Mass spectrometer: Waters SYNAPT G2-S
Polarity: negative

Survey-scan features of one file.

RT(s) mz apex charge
77 298.8044 3.8e2 -
77 158.8793 3.7e2 -
77 589.7096 3.6e2 -
77 184.9329 3.6e2 -
77 476.7511 3.4e2 -
77 464.7838 3.1e2 -
77 186.8406 2.8e2 -
78 486.7231 6.7e2 1
78 443.7946 5.6e2 -
78 264.8502 5.3e2 -
78 294.8058 4.2e2 -
78 492.7062 3.1e2 -
78 474.7371 3.1e2 -
78 324.8361 2.8e2 -
78 313.7870 2.7e2 -
78 208.8981 2.0e2 -
78 460.7617 1.8e2 -
78 186.9134 1.4e2 -
79 152.8916 7.5e2 -
79 182.8828 4.6e2 -
79 326.8765 3.7e2 -
79 421.7623 3.7e2 -
79 264.8623 3.1e2 -
79 469.7993 2.4e2 -
79 424.7512 2.1e2 -
79 318.8647 2.0e2 -
80 472.7949 7.3e2 -
80 256.9340 6.2e2 -
80 206.8998 4.2e2 -
80 538.7019 2.8e2 -
80 406.7600 2.6e2 -
81 291.8640 3.3e2 -
83 499.7865 3.0e2 -
84 408.7929 8.9e2 -
84 408.8252 8.2e2 -
84 505.8046 4.5e2 -
84 339.8320 4.2e2 -
84 379.8216 3.6e2 -
84 486.7798 3.3e2 -
84 292.8698 3.2e2 -
84 589.7659 3.0e2 -
84 350.8346 2.9e2 -
84 350.8629 2.8e2 -
84 104.9280 2.2e2 -
84 566.7257 2.2e2 -
85 196.8944 8.6e2 -
85 466.8207 8.5e2 -
85 334.8656 6.7e2 -
85 309.8602 4.7e2 -
85 326.8326 3.8e2 -
85 264.8698 3.4e2 -
85 508.7544 3.2e2 -
85 570.7160 3.0e2 -
85 480.7966 2.9e2 -
85 398.8376 2.8e2 -
85 158.8922 2.7e2 -
85 233.9277 2.6e2 -
85 252.8283 2.4e2 -
85 186.8568 2.4e2 -
85 450.8455 2.3e2 -
86 162.8932 8.0e2 -
86 217.8613 6.4e2 -
86 144.9601 5.6e2 -
86 599.7231 5.3e2 -
86 457.7635 4.6e2 -
86 207.9771 3.3e2 -
86 312.8372 2.7e2 -
87 180.9004 9.4e2 -
87 342.8266 6.3e2 -
87 236.9301 4.6e2 -
87 212.9158 4.5e2 -
87 296.8205 4.3e2 -
87 346.8944 4.0e2 -
87 454.7902 3.9e2 -
87 523.7773 3.1e2 -
87 195.9084 2.9e2 -
87 474.7857 2.7e2 -
87 356.8332 2.6e2 -
87 391.7936 2.3e2 -
87 638.7030 2.2e2 -
87 322.8864 2.0e2 -
87 193.9086 2.0e2 -
87 204.9949 2.0e2 -
87 492.7891 1.8e2 -
88 87.9252 4.4e2 -
88 339.8271 4.0e2 -
88 488.8096 3.1e2 -
88 326.8277 3.1e2 -
88 455.7842 3.0e2 -
88 296.8464 2.5e2 -
88 158.9785 2.4e2 -
89 152.8952 1.2e3 -
89 305.8594 7.0e2 -
89 357.8401 4.3e2 -
89 365.8889 4.3e2 -
89 622.7118 3.6e2 -
89 459.7458 3.0e2 -
89 420.7932 2.3e2 -
89 442.7522 2.3e2 -
89 500.7952 2.0e2 -
89 606.7488 2.0e2 -
90 437.8178 8.5e2 -
90 250.9092 4.6e2 -
90 297.8277 4.5e2 -
90 388.8817 3.9e2 -
90 164.9282 3.8e2 -
90 484.7931 3.5e2 -
90 364.8038 2.9e2 -
90 100.9529 2.4e2 -
90 362.8749 2.4e2 -
90 170.9434 2.0e2 -
90 261.8700 1.9e2 -
90 392.8507 1.8e2 -
90 540.7581 1.6e2 -
91 476.7790 9.6e2 -
91 210.9501 6.2e2 -
91 198.9369 6.1e2 -
91 258.9177 5.1e2 -
91 176.9796 3.1e2 -
91 651.7396 3.0e2 -
91 168.8919 2.9e2 -
91 346.8887 2.6e2 -
91 181.8986 2.5e2 -
91 147.9422 2.2e2 -
91 410.8257 2.2e2 -
91 197.8896 2.1e2 -
91 295.9064 1.9e2 -
91 552.7242 1.7e2 -
92 498.7875 8.1e2 -
92 136.9097 6.7e2 -
92 166.9110 5.9e2 -
92 291.8844 3.8e2 -
92 161.8943 3.3e2 -
92 183.9138 3.0e2 -
92 464.8207 2.7e2 -
92 196.9217 2.3e2 -
92 424.7872 2.0e2 -
92 597.7215 2.0e2 -
92 306.8704 1.9e2 -
92 560.6800 1.9e2 -
92 496.7893 1.8e2 -
93 278.9040 5.5e2 -
93 407.8159 3.3e2 -
93 241.8854 3.3e2 -
93 492.7701 3.2e2 -
93 667.7123 3.1e2 -
93 159.8949 3.0e2 -
93 190.8873 2.8e2 -
93 206.9195 2.6e2 -
93 511.7479 2.5e2 -
93 453.8085 2.4e2 -
93 99.9252 2.4e2 -
93 422.8427 2.0e2 -
93 339.8403 2.0e2 -
93 294.8721 1.8e2 -
93 476.8105 1.6e2 -
93 324.8852 1.5e2 -
94 134.9879 7.1e2 -
94 326.8472 4.6e2 -
94 365.8859 4.5e2 -
94 459.7572 4.2e2 -
94 312.8428 3.6e2 -
94 318.8968 2.6e2 -
94 252.8315 2.5e2 -
94 142.9450 1.6e2 -
95 150.9161 8.6e2 -
95 408.7910 6.7e2 -
95 338.8456 3.1e2 -
95 342.8398 3.1e2 -
95 480.8105 3.1e2 -
95 364.8109 3.0e2 -
95 144.9577 2.8e2 -
95 306.8640 2.6e2 -
95 252.9063 2.4e2 -
95 556.7223 2.3e2 -
95 231.9345 2.1e2 -
95 118.9656 2.1e2 -
95 218.9833 1.9e2 -
95 187.9307 1.7e2 -
97 338.8588 8.3e2 -
97 455.7962 2.8e2 -
97 335.8947 2.4e2 -
97 326.8571 2.4e2 -
97 483.7934 2.3e2 -
97 238.9186 2.2e2 -
98 180.9134 5.1e2 -
98 158.9804 3.7e2 -
98 332.8621 2.6e2 -
98 508.7486 2.6e2 -
98 371.8505 2.1e2 -
98 522.7743 1.6e2 -
99 334.8796 5.3e2 -
99 424.8340 3.6e2 -
99 283.2658 3.4e2 -
99 622.7283 3.1e2 -
99 379.8851 2.4e2 -
99 161.9263 2.4e2 -
99 552.7318 2.2e2 -
99 628.7220 1.8e2 -
99 469.8317 1.6e2 -
